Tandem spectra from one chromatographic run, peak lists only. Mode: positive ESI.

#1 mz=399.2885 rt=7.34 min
81.070:56 89.060:49 95.086:105 99.081:127 109.101:131 125.096:46 129.054:50 133.085:50 135.117:60 147.064:47 185.132:49 212.156:113 213.163:51 243.174:53 247.169:47 287.202:107 301.216:48 311.200:57 313.216:776 341.248:63 363.268:184 381.277:999

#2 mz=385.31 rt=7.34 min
81.070:103 93.070:79 95.086:159 107.086:124 109.101:139 121.101:172 123.117:93 135.117:215 149.132:169 161.132:99 163.148:94 175.148:116 177.164:96 189.163:185 203.179:166 205.195:353 215.179:122 229.195:82 243.210:117 257.226:106 367.336:175 385.308:999

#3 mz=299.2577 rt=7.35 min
81.070:270 83.086:312 95.086:201 97.102:380 107.086:108 109.101:196 111.117:246 123.117:205 125.133:100 133.101:113 141.127:530 147.117:92 151.112:83 163.148:87 165.127:86 175.148:80 179.143:100 245.226:366 253.252:215 263.236:411 281.247:219 299.258:999

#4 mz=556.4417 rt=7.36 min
85.102:165 87.045:75 89.060:999 97.102:44 99.117:39 102.068:34 111.117:41 117.091:87 131.070:30 133.086:836 169.195:35 177.112:386 213.221:32 221.138:101 257.247:174 283.175:59 301.273:107 327.201:43 371.227:149 495.388:30 539.415:759 556.442:459

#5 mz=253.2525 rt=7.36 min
81.070:454 83.086:175 85.065:31 85.102:23 95.086:303 97.102:251 99.081:36 109.101:320 111.117:119 123.117:430 125.133:41 133.101:28 137.132:99 141.127:999 151.148:33 165.164:28 169.159:67 179.179:34 193.195:28 217.195:35 235.242:199 253.252:845

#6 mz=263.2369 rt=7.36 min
81.070:162 83.086:45 95.086:178 105.070:47 107.086:64 109.101:144 119.086:64 121.101:93 123.117:87 133.101:92 135.117:73 141.127:81 147.117:63 149.133:65 161.132:101 163.148:70 165.164:44 175.148:68 179.180:43 189.164:47 245.226:519 263.237:999

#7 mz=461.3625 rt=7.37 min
81.070:72 83.086:25 95.086:82 97.102:24 109.102:77 111.117:27 123.117:65 135.117:27 137.133:39 149.096:79 163.112:48 165.091:999 177.091:50 189.127:22 191.106:43 203.106:32 205.122:127 219.138:25 415.317:25 415.361:23 425.341:102 443.352:455

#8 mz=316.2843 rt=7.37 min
81.070:51 83.086:60 95.086:39 97.102:93 107.086:25 109.102:34 111.117:67 121.102:19 123.117:40 125.132:33 133.101:20 141.127:107 147.117:20 163.148:21 165.127:21 179.143:24 193.159:22 245.226:103 253.252:61 263.237:158 281.247:90 299.258:999

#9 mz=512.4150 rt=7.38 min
85.102:168 87.044:33 89.060:999 97.102:49 99.117:33 111.117:36 113.133:36 117.091:75 133.086:796 169.195:31 177.112:355 213.221:50 221.138:79 239.149:38 257.247:173 283.175:51 301.273:127 327.201:255 407.339:30 451.365:41 495.389:964 512.415:344

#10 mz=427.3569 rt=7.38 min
81.070:33 83.086:11 89.060:11 95.086:48 97.101:12 109.101:35 123.117:33 137.133:24 165.091:999 177.091:10 177.163:23 179.107:13 191.106:12 205.122:130 409.350:39 427.358:166

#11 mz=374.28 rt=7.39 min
81.071:31 95.086:13 107.086:26 109.101:12 119.086:14 121.101:25 135.117:14 202.167:12 215.179:32 216.183:79 219.211:23 237.221:41 256.178:21 260.172:26 262.188:14 297.243:33 309.258:25 310.261:517 320.245:62 338.256:232 356.266:999 374.276:152

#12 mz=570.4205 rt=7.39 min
85.102:16 87.044:19 89.060:117 103.039:29 133.086:104 177.112:48 221.138:10 227.200:999 359.279:12 371.228:10 552.533:10 553.391:106 570.420:110

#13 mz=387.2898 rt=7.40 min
95.086:120 111.081:302 113.096:79 119.086:55 121.101:67 133.101:95 135.117:80 147.117:78 159.117:70 161.133:61 173.132:224 175.148:131 181.122:82 187.148:102 193.123:53 207.138:95 275.201:66 315.232:200 333.257:71 351.268:271 369.279:999 387.288:301

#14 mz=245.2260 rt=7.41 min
92.977:32 95.086:41 105.070:36 119.085:58 121.102:54 123.117:33 133.101:196 147.116:38 149.133:38 161.133:63 163.148:85 175.147:51 245.226:999

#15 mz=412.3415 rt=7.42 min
81.071:24 86.097:999 91.973:20 95.086:14 97.101:29 109.101:17 123.117:22 130.050:20 132.102:642 141.128:16 299.259:30 366.336:839 394.331:217 412.341:428

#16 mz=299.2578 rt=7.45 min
81.070:257 83.086:312 95.086:235 97.102:397 107.086:103 109.101:225 111.117:233 121.101:88 123.117:210 125.132:118 133.101:107 141.127:393 147.117:88 155.143:112 161.132:112 165.128:94 179.143:99 245.226:427 253.252:200 263.237:459 281.247:213 299.258:999

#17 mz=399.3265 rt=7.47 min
81.071:79 95.086:115 107.086:83 109.101:118 121.101:104 123.117:75 135.117:97 137.133:74 149.096:47 149.132:77 163.148:70 167.107:143 177.164:66 191.179:168 193.122:53 195.138:47 203.180:76 205.195:98 217.195:90 231.209:77 381.317:101 399.325:999

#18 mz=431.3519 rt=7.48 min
81.070:32 83.086:51 95.086:26 97.101:36 109.101:27 111.081:16 111.117:29 123.117:27 135.080:15 151.075:768 165.091:39 177.091:73 191.106:122 203.107:79 205.122:71 217.122:87 221.117:150 231.138:75 271.206:18 293.284:22 413.342:121 431.352:999

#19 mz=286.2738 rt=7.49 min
85.101:8 95.086:11 141.127:14 240.269:16 258.279:749 268.235:9 268.263:288 269.247:122 286.274:999

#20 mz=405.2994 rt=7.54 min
95.086:13 151.075:999 175.112:28 177.091:31 189.127:14 191.106:284 205.122:85 219.137:10 369.279:21 387.289:259 405.297:38

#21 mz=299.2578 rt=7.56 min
81.070:357 83.086:503 95.086:336 97.102:612 109.101:290 111.117:349 121.101:123 123.117:276 125.133:192 133.101:141 141.127:236 147.117:126 149.133:136 161.132:143 175.148:127 179.143:132 193.158:127 245.226:591 253.253:142 263.237:669 281.246:208 299.258:999

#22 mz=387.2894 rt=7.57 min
81.070:21 83.086:19 89.060:14 95.086:60 97.102:15 109.101:36 135.080:16 137.133:16 139.075:57 151.075:196 161.096:40 175.112:201 177.091:132 189.127:134 191.107:999 203.143:14 205.122:217 219.138:17 227.200:12 255.231:60 369.279:122 387.289:656

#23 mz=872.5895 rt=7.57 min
87.044:18 89.060:53 133.086:44 177.112:19 197.117:20 199.132:27 215.128:464 227.200:999 259.154:56 303.178:37 347.206:21 359.279:22 485.347:10 872.593:555

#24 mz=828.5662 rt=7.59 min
87.044:12 89.060:48 133.086:30 197.117:18 199.132:22 215.128:432 227.200:999 259.154:59 271.226:27 303.180:39 347.207:18 359.278:27 441.321:18 485.347:16 611.362:19 828.568:433

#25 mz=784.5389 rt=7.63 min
87.044:18 89.060:52 133.086:36 177.112:15 197.117:25 199.132:20 215.128:455 227.200:999 259.154:47 271.225:15 303.179:39 347.207:22 359.280:18 441.322:18 485.348:16 529.378:14 567.336:16 573.398:12 617.430:11 784.540:430

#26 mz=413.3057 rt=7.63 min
81.071:101 83.086:18 93.071:46 95.086:131 97.102:21 109.101:90 121.101:94 123.117:88 135.117:109 137.133:44 149.133:105 151.075:17 151.148:20 163.148:86 177.091:21 177.165:45 233.226:258 277.216:97 293.248:62 367.300:64 395.292:104 413.306:999

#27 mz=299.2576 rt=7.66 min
81.070:482 83.086:406 95.086:542 97.102:578 109.101:446 111.117:318 121.101:152 123.117:309 133.101:177 135.117:148 137.132:194 141.127:174 147.117:149 149.132:135 161.133:185 163.148:142 175.148:115 235.242:199 245.226:635 263.236:902 281.248:232 299.258:999

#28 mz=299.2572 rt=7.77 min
81.071:313 83.086:359 95.086:361 97.102:317 109.101:280 111.117:283 121.102:65 123.117:245 125.132:68 135.117:64 147.117:78 151.111:82 161.133:69 165.127:87 165.164:87 179.179:70 221.226:75 245.225:456 253.252:233 263.237:444 281.247:237 299.258:999

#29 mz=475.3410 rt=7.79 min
81.070:46 95.086:144 101.060:47 109.101:44 121.101:42 133.086:31 145.101:156 149.133:94 161.133:33 165.090:42 245.153:101 307.109:106 309.257:626 319.242:46 337.251:250 355.263:999 363.171:281 373.275:47 411.326:41 419.232:91 439.358:92 457.321:168

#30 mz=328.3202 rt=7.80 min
86.097:126 90.055:43 93.040:11 95.086:26 96.089:15 104.107:999 123.117:20 230.166:12 232.794:14 236.015:15 245.053:14 263.890:13 311.294:15 328.320:888

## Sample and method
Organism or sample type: Homo sapiens
MS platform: Q Exactive
Method: Q Exactive
Material: feces
Study: AMG SeedGrant
